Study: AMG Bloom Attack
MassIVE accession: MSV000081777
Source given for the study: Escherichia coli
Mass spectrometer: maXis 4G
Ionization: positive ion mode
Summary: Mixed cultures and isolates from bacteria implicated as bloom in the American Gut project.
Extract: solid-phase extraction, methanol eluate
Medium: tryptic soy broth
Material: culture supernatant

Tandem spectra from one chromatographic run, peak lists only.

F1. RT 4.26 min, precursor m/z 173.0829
# + [≤ 10 %]
127.0385 133.8747 99.0037 103.9958 81.0341
# ++ [10–50 %]
117.0429 97.0319 103.0335 152.1740 85.0710 97.0609 136.9852 108.8812 170.0107
# +++ [> 50 %]
173.0824 89.0226

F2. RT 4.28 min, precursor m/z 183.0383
# ++ [10–50 %]
164.0022 155.0531 168.9861 124.0431 127.0714 139.0244 85.0649 85.0292 99.0126 81.0357 178.9545 140.8916 131.9077 140.0093 86.0630 100.8998 112.0672
# +++ [> 50 %]
183.0381

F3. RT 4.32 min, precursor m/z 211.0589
# + [≤ 10 %]
98.0198 154.0083 183.0744 138.0651 114.0420 156.0212 194.0395 80.9943 111.9827 189.0102 165.0690 185.0995 110.0160 149.0477 155.0851
# ++ [10–50 %]
86.0607
# +++ [> 50 %]
211.0583

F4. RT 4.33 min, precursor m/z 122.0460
# + [≤ 10 %]
112.0064
# ++ [10–50 %]
122.0463
# +++ [> 50 %]
105.0270

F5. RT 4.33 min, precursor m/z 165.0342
# + [≤ 10 %]
125.9314 143.9380 102.9327 139.0669 92.9501 124.0396 122.0327 102.9075
# ++ [10–50 %]
84.9220 126.0044 138.0199 141.9659
# +++ [> 50 %]
165.0336

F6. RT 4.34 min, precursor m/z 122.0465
# + [≤ 10 %]
104.9910
# ++ [10–50 %]
122.0479 78.9497
# +++ [> 50 %]
105.0277

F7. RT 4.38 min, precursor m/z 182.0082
# + [≤ 10 %]
136.0291 133.0211 171.0184 111.0318 137.9959 150.0173 86.0612
# ++ [10–50 %]
153.0781 165.0331 127.0721 164.0078 163.9898 110.0267 138.0312 153.0392 166.0240 168.9884
# +++ [> 50 %]
182.0081

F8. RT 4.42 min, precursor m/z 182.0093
# + [≤ 10 %]
157.9608 165.0076 111.0024 149.9885 141.9047 141.0102 146.9898 125.9961 133.0206 151.0246 152.0241
# ++ [10–50 %]
153.0769 155.0578 164.0056 159.1459 140.0043 163.0211
# +++ [> 50 %]
182.0075

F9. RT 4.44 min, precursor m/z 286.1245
# + [≤ 10 %]
133.0504 286.1257 240.1350 85.0658
# ++ [10–50 %]
155.0813
# +++ [> 50 %]
132.0487 86.0611

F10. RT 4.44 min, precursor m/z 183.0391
# ++ [10–50 %]
158.0021 154.0711 147.9816 125.9228 147.0349 159.8639 97.9525 154.9858 126.0270 114.9027 128.0770
# +++ [> 50 %]
164.0083 156.0596 159.9116 133.0186 74.9437 115.9468 155.9144

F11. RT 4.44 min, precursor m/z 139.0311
# + [≤ 10 %]
108.0235 97.9639 122.0305 109.0286 111.0467
# ++ [10–50 %]
121.0264
# +++ [> 50 %]
139.0315

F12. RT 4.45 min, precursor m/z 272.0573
# + [≤ 10 %]
143.0157 227.0755 128.0069 184.0417 153.9856 117.0225 183.0288 172.9032 248.0567 182.0232 248.0342 171.0461
# ++ [10–50 %]
157.0246 170.0274 158.0322 226.0671 156.0193
# +++ [> 50 %]
272.0548

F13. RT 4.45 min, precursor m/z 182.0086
# + [≤ 10 %]
146.9629 156.0537 135.0366 81.0103
# ++ [10–50 %]
153.0781 155.0534 127.0708 121.0242 122.0348 111.0467 153.0421 112.0684 110.0292 122.9915 138.0711 164.0045 138.0092
# +++ [> 50 %]
182.0077

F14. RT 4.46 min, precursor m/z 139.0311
# + [≤ 10 %]
122.0276 81.0335 110.0369 119.9920 108.0243 96.0073 81.9928 111.0020
# ++ [10–50 %]
109.0340 121.0290 94.0198
# +++ [> 50 %]
139.0311

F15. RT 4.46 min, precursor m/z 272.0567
# + [≤ 10 %]
226.0674 263.0523 114.0464 159.0145 207.9691 259.9024 261.0279 141.0132 173.0033 231.8393
# ++ [10–50 %]
156.0235 170.0294 157.0287 158.0313 263.9850 212.0593 216.0108
# +++ [> 50 %]
272.0568

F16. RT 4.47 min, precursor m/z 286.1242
# + [≤ 10 %]
241.0280 133.0498 116.0170 110.0261 223.0658 284.0313 79.0213 81.0086 90.9395 155.0809 269.0509 85.0649 101.0303 217.0696
# ++ [10–50 %]
286.1263 240.1434
# +++ [> 50 %]
132.0493 86.0618

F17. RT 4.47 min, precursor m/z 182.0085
# + [≤ 10 %]
141.9858 137.9981 140.0128 150.0194 128.9280 166.0418 97.0356 156.0077 125.0205
# ++ [10–50 %]
155.0551 153.0750 110.0267 165.0343 136.0224 154.0816 159.9879 148.9869
# +++ [> 50 %]
182.0093

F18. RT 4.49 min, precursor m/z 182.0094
# + [≤ 10 %]
118.0195 153.0436 157.0360 85.0415 131.9169 147.0323
# ++ [10–50 %]
153.0766 140.0186 138.0217 123.0407 164.0039 125.0047 154.0812 114.9183 125.9693 157.9992 111.0474
# +++ [> 50 %]
182.0097

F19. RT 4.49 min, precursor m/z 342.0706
# + [≤ 10 %]
166.0284 174.9880 262.0312 222.0625 97.9557 199.0052 88.9171 229.0605 252.9969 142.0175 318.8976 101.0298 266.8359 94.0117 114.0275 228.9522
# ++ [10–50 %]
187.9899
# +++ [> 50 %]
342.0694

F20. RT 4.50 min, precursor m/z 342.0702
# + [≤ 10 %]
229.0619 314.9627 236.9333 156.8996 110.0166 197.0450 228.9546 296.0432 298.9711 247.9664 201.9885 125.0426 127.0355 317.9799
# ++ [10–50 %]
187.9869 86.0625 207.0179
# +++ [> 50 %]
342.0680

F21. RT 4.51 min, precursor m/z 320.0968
# + [≤ 10 %]
121.0330 167.0237
# ++ [10–50 %]
155.0827
# +++ [> 50 %]
166.0212 120.0333

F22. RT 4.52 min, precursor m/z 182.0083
# + [≤ 10 %]
86.0576 82.0313 154.0160 80.0172 139.0087 156.0065 147.0330 125.0247 118.0111
# ++ [10–50 %]
155.0562 153.0779 138.0130 131.9224 135.0464 164.0069 123.0429
# +++ [> 50 %]
182.0088

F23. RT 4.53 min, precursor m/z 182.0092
# + [≤ 10 %]
138.0078 138.0691 128.0130 161.0110 110.0611 166.0575 96.9580 150.9896 123.0381 83.0548 111.0263 153.0320
# ++ [10–50 %]
153.0812 155.0587 164.0053 177.9911 163.0531
# +++ [> 50 %]
182.0087

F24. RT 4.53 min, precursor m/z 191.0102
# + [≤ 10 %]
166.0085 164.0295 155.9852 98.0171 86.0611 172.0170 120.0342 123.9902 116.9491 128.0058 186.9817 169.0275 179.0022
# ++ [10–50 %]
188.9948
# +++ [> 50 %]
191.0084

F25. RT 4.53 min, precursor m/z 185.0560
# + [≤ 10 %]
84.9308 85.9888 160.9785 134.9077 85.0672 140.0507 144.9239 176.9330
# ++ [10–50 %]
86.0625 157.0758 170.0094 175.0113 83.9453 115.9861 114.0465 161.0075 163.8761
# +++ [> 50 %]
185.0561

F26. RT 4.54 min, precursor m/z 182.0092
# + [≤ 10 %]
114.9910 148.9560 113.9197 155.0633 163.0167 161.9905
# ++ [10–50 %]
153.0837 164.0036 138.0116 164.9954 123.0384 169.0056 87.0674 84.9240 135.0358 144.9281 139.0179
# +++ [> 50 %]
182.0106

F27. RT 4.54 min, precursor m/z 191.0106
# + [≤ 10 %]
167.9179 91.0185 175.0301 97.9509 166.9529 83.9511 98.8564 161.9765
# ++ [10–50 %]
188.9964 165.0069
# +++ [> 50 %]
191.0101

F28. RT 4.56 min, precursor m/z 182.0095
# + [≤ 10 %]
137.0823 153.9277 109.0334 165.0070 147.0307 139.0140
# ++ [10–50 %]
127.0738 123.0481 153.0789 168.9857 159.9100 165.0365 164.0878 163.0230 164.9941 116.0002 125.0408
# +++ [> 50 %]
182.0097

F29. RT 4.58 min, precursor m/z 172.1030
# + [≤ 10 %]
74.9452 83.0513 114.0458 168.9960 98.0576 126.0413 113.0140 145.0294 143.0076
# ++ [10–50 %]
149.9511
# +++ [> 50 %]
172.1021

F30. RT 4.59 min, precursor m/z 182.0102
# + [≤ 10 %]
164.0084 123.0418 159.8969 136.0595 138.0123 147.0385 154.9832 94.0035 161.0091 168.9906 159.0551 163.0276 163.0580
# ++ [10–50 %]
153.0803 155.0571 127.0738 122.9386
# +++ [> 50 %]
182.0073

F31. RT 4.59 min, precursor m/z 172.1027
# + [≤ 10 %]
83.0552 131.0083 165.9550 159.0014 145.9077 118.9283 149.8788 143.0644 149.9060 84.0469 148.8981 115.9146
# ++ [10–50 %]
126.0424 97.0244
# +++ [> 50 %]
172.1024

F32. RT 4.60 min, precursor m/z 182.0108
# + [≤ 10 %]
82.0335 136.0565 172.0492 110.0512 137.0473 141.0980 121.0275 153.0095 113.0242 122.0353 110.9986 121.9782
# ++ [10–50 %]
153.0842 127.0791 164.0042 155.0551 165.0374
# +++ [> 50 %]
182.0112

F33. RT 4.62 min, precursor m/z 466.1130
# + [≤ 10 %]
195.0426 83.0514 172.9526 197.9854 135.0632 120.0305
# ++ [10–50 %]
326.1523 294.1659 215.9831
# +++ [> 50 %]
325.1494

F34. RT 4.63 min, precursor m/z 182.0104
# ++ [10–50 %]
164.0070 153.0771 127.0704 123.0472 155.0605 87.0019 86.0491 140.0202 97.0355 99.0192 165.0128 122.0559 123.9861 159.9703 153.0947 165.0748 112.0326
# +++ [> 50 %]
182.0131

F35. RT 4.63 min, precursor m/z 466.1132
# + [≤ 10 %]
215.9801 95.0493 154.9471 172.9529 107.0463 448.1183 422.3730 348.8482 137.9645 252.1445 350.0734
# ++ [10–50 %]
326.1556 294.1644 466.1157
# +++ [> 50 %]
325.1479

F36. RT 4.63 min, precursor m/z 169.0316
# + [≤ 10 %]
134.0017 122.0331 137.0533 153.0057 153.9563 163.0030 126.0192 144.9240 82.0363 97.0454 102.9276
# ++ [10–50 %]
109.0321
# +++ [> 50 %]
169.0309

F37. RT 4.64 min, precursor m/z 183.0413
# ++ [10–50 %]
110.0279 157.0707 86.0630 140.0478 165.0399 125.0089 148.9051 159.9937 129.0880 156.0077 159.9009 165.0083 154.0773 140.0148 154.9887 114.0473
# +++ [> 50 %]
183.0409 155.0567

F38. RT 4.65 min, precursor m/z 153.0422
# + [≤ 10 %]
131.9246 125.0206 121.9890 119.9274 134.0080 122.0311 92.0121 107.0179 110.0175 128.9782 133.9535
# ++ [10–50 %]
135.0364 123.0463
# +++ [> 50 %]
153.0432

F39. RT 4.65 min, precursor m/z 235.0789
# ++ [10–50 %]
149.9596 208.0696 102.0140 164.9486 110.0237 200.9219 176.0024 191.0188 107.0066 142.9452
# +++ [> 50 %]
235.0791

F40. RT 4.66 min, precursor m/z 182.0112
# + [≤ 10 %]
164.0169 90.9203 74.9025 110.0290 124.0039 141.8945 166.0460 136.9766
# ++ [10–50 %]
153.0812 140.0119 127.0701 155.0727 148.9616 165.0360 130.0153 109.0334 155.0582
# +++ [> 50 %]
182.0110

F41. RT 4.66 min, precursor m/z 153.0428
# + [≤ 10 %]
93.0332 109.0339 110.0154 94.0184 134.0086
# ++ [10–50 %]
135.0392 123.0442
# +++ [> 50 %]
153.0434

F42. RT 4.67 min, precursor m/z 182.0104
# + [≤ 10 %]
177.0108 121.0309 136.0216 139.0135 154.0780 122.0369 99.0164
# ++ [10–50 %]
140.0172 168.9951 153.0646 173.0063 124.0008 153.0445 156.0042 110.0288 163.0229 128.9963
# +++ [> 50 %]
182.0097

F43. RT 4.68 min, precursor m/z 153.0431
# + [≤ 10 %]
133.9633 134.0083 125.0582 138.0186 144.9065 148.9537 120.9794 96.0420
# ++ [10–50 %]
135.0387 123.0438 122.0359
# +++ [> 50 %]
153.0408

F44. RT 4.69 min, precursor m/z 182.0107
# + [≤ 10 %]
165.0095 116.9391 135.0390 163.0025 165.0383 104.9927 155.9227 163.0586 91.0190 122.0349
# ++ [10–50 %]
153.0426 153.0802 138.0257 127.0666 137.9964 168.9909 138.0125
# +++ [> 50 %]
182.0103

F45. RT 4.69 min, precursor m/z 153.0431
# + [≤ 10 %]
136.0423 109.0309 135.0169 136.0189 123.0473
# ++ [10–50 %]
135.0404 89.9766 133.0182
# +++ [> 50 %]
153.0435

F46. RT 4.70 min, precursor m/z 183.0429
# ++ [10–50 %]
140.0186 164.0096 86.0614 156.0019 132.9158 99.0064 145.8301 160.0173 114.0469 139.0066 173.0029 166.0239 114.0306 127.0733 140.9057 148.9910 155.0616
# +++ [> 50 %]
183.0408

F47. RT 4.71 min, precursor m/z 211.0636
# + [≤ 10 %]
138.0744 183.0797 154.0157 155.0965 87.0630 140.0879 155.0246 99.0277 114.0446 138.0002 194.0482 186.8929 188.9838 97.0377 152.0123
# ++ [10–50 %]
86.0615 98.0216
# +++ [> 50 %]
211.0634

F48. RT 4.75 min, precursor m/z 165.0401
# + [≤ 10 %]
130.9951 134.0087 137.0459 163.0041 135.9163 150.0164 161.9469 124.0541 123.0357 143.9408
# ++ [10–50 %]
84.9268 147.0335 139.9944 103.0121 139.0672 161.0073
# +++ [> 50 %]
120.0339 165.0392

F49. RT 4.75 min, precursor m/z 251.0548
# + [≤ 10 %]
234.0364 81.0157 195.0287 98.0195 138.0146 86.0619 167.0202 82.0194 156.0041 206.0464 95.0248 249.0281 199.1052 93.0070
# ++ [10–50 %]
110.0274 223.0692 178.0661
# +++ [> 50 %]
251.0563

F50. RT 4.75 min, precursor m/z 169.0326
# + [≤ 10 %]
141.0217 156.9798 97.9499 146.0026 162.9454 146.9761 84.9255 105.9203 151.0501 139.0329
# ++ [10–50 %]
109.0304 150.0385 151.9635 125.0292
# +++ [> 50 %]
169.0310

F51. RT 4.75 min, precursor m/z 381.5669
# + [≤ 10 %]
343.1007 272.0643 128.0325 363.0464 326.8654 337.0052 345.9987 109.0238
# ++ [10–50 %]
181.0314 240.0441 292.0137 129.0516 91.0203 215.0647 137.0268 84.0465 147.9913
# +++ [> 50 %]
136.0247

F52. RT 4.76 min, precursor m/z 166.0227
# + [≤ 10 %]
124.0421 143.9418 122.0351
# ++ [10–50 %]
84.9274 162.9994 134.0313 103.0119 149.0035 147.0379 139.0678 125.0174 121.0169 123.0444 149.0498 152.9790 137.0561 131.9978
# +++ [> 50 %]
120.0345

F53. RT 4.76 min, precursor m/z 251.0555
# + [≤ 10 %]
195.0361 218.0279 223.0669 205.0645 241.0436 98.0348 216.9666 114.0455 234.0354 249.0027 167.0578 111.0296 168.0238 211.0638 138.0147
# ++ [10–50 %]
110.0282 82.0196
# +++ [> 50 %]
251.0558

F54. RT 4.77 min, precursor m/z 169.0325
# + [≤ 10 %]
141.0453 142.0520 96.0429 149.0507 126.9584
# ++ [10–50 %]
98.0221
# +++ [> 50 %]
169.0327

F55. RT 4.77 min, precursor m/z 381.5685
# + [≤ 10 %]
239.0659 146.9889 119.0031 266.0264 380.0580 181.0312 240.0439 91.0191 216.0635 278.7914 368.0516 91.0397 110.0277 343.1040 300.0682
# ++ [10–50 %]
215.0554 129.0516
# +++ [> 50 %]
136.0239

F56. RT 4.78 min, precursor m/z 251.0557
# + [≤ 10 %]
86.0627 217.9878 125.0168 82.0203 110.9813 195.0342 224.0688 232.0428 238.9674 137.9968 223.0884 130.0138 185.9231
# ++ [10–50 %]
110.0294 178.0692 234.0347 165.9984
# +++ [> 50 %]
251.0564

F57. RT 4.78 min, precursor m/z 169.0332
# + [≤ 10 %]
150.0355 167.0514 152.0078 127.9701 136.9959 143.0624 163.0063 120.0372 140.8986 105.9246 150.9847
# ++ [10–50 %]
141.0481 147.9793
# +++ [> 50 %]
169.0296

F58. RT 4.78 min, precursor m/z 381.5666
# + [≤ 10 %]
274.9991 373.0598 337.8407 240.0435 355.0785 116.0261 291.9665 119.0027 157.0143
# ++ [10–50 %]
129.0531 215.0576 91.0178 181.0267 137.0219 84.0486 239.0615 84.0135
# +++ [> 50 %]
136.0231

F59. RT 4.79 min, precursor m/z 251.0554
# + [≤ 10 %]
223.0741 234.0330 165.9993 179.0741 224.0755 82.0207 207.0085 202.0342 212.1661 138.0146 235.0351 185.0308 173.9992 86.0633 98.0154
# ++ [10–50 %]
110.0294 178.0655
# +++ [> 50 %]
251.0564

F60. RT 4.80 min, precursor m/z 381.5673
# + [≤ 10 %]
84.0127 241.0442 197.0516 222.9795 300.0432 248.7777
# ++ [10–50 %]
129.0531 215.0558 292.0189 181.0294 240.0482 91.0198 146.9892 137.0276 291.0653 373.0965 333.0269
# +++ [> 50 %]
136.0238
